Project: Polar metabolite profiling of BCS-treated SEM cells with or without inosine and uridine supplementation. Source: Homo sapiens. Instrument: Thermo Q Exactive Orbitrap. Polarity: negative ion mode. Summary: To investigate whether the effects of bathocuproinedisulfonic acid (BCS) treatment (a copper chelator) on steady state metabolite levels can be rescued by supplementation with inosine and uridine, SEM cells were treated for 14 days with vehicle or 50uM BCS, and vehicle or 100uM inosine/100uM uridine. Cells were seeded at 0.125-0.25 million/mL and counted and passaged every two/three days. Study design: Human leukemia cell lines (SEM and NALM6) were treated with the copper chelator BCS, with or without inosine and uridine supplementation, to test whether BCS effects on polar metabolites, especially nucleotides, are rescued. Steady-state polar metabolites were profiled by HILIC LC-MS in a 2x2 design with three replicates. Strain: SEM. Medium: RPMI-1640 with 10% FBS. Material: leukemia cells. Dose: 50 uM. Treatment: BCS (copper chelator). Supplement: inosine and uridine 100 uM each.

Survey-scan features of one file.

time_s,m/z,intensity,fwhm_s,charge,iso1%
691,479.068,5.0e4,24,-,-
691,259.010,4.4e4,12,-,-
692,99.009,7.7e5,5,-,-
692,277.020,9.6e4,19,-,-
692,378.049,9.3e4,15,-,-
692,374.988,6.1e4,7,-,-
692,134.026,5.7e4,7,-,-
693,388.966,1.0e5,15,-,-
693,261.025,8.4e4,21,-,-
693,465.069,6.4e4,30,-,-
693,146.019,5.7e4,24,-,-
694,333.047,9.4e5,31,-,-
694,272.992,1.4e5,30,-,-
694,389.017,9.1e4,8,-,-
694,347.043,7.4e4,33,-,-
694,431.014,7.2e4,20,-,-
694,227.021,6.1e4,32,-,-
694,340.204,5.0e4,26,-,-
694,371.974,5.0e4,11,-,-
694,320.034,4.5e4,7,-,-
694,187.099,4.4e4,7,-,-
696,277.056,3.8e5,18,-,-
696,310.988,2.3e5,15,-,-
696,415.956,8.1e4,18,-,-
696,395.083,6.3e4,14,-,-
696,467.048,6.0e4,15,-,-
696,94.030,4.5e4,11,-,-
697,321.046,3.0e5,20,-,-
697,604.070,1.5e5,14,-,-
697,98.956,1.4e5,49,-,-
697,164.029,6.3e4,36,-,-
697,461.074,5.4e4,24,-,-
698,319.048,1.6e5,17,-,-
698,456.993,1.1e5,13,-,-
698,229.036,8.0e4,25,-,-
698,210.041,6.2e4,11,-,-
698,140.000,5.7e4,6,-,-
698,309.992,5.4e4,13,-,-
699,99.009,7.8e5,8,-,-
699,201.041,3.9e5,14,-,-
699,453.089,3.3e5,71,-,-
699,338.989,3.1e5,32,-,-
699,396.970,1.6e5,7,-,-
699,139.016,5.3e4,34,-,-
699,367.069,4.8e4,27,-,-
699,249.062,4.5e4,14,-,-
699,182.060,4.0e4,10,-,-
700,189.022,1.5e5,33,-,-
700,297.883,1.3e5,21,-,-
700,175.018,1.0e5,21,-,-
700,211.019,5.5e4,20,-,-
700,205.036,5.3e4,11,-,-
700,158.936,5.2e4,15,-,-
702,80.965,1.0e6,32,-,-
702,359.026,3.3e5,19,-,-
702,182.994,1.2e5,18,-,-
702,509.059,5.5e4,7,-,-
702,258.921,5.2e4,18,-,-
702,80.012,5.1e4,7,-,-
702,301.037,4.8e4,9,-,-
703,106.997,1.3e6,7,-,-
703,421.062,7.5e5,19,1,18
703,337.058,1.8e5,18,-,-
703,187.026,8.9e4,81,-,-
703,181.026,7.7e4,62,-,-
703,171.031,7.7e4,25,-,-
703,318.047,7.5e4,24,-,-
703,184.026,5.7e4,9,-,-
704,344.977,1.5e6,14,1,10
704,175.035,1.1e5,12,-,-
704,125.996,1.1e5,6,-,-
704,174.938,1.1e5,31,-,-
704,291.053,5.7e4,12,-,-
705,247.010,1.4e6,14,1,12
705,337.041,1.4e6,14,1,15
705,485.021,2.7e5,14,-,-
705,449.057,1.5e5,15,-,-
705,274.057,1.1e5,9,-,-
705,642.984,7.9e4,7,-,-
705,237.025,7.5e4,31,-,-
705,163.075,7.3e4,45,-,-
705,144.031,6.4e4,40,-,-
705,359.062,6.1e4,9,-,-
706,246.002,1.6e5,13,-,-
706,566.082,1.0e5,26,-,-
706,131.000,9.1e4,82,-,-
707,87.009,7.1e5,46,-,-
707,396.971,2.3e5,24,-,-
707,365.043,1.6e5,13,-,-
707,198.013,1.5e5,9,-,-
709,153.990,4.9e5,9,-,-
709,503.945,3.5e5,20,-,-
709,559.097,2.9e5,15,-,-
709,482.979,2.5e5,24,-,-
709,402.011,1.9e5,24,-,-
709,219.052,1.8e5,15,-,-
710,458.902,1.1e6,32,1,20
710,263.041,2.6e5,20,-,-
710,291.036,2.5e5,50,-,-
710,305.052,2.0e5,24,-,-
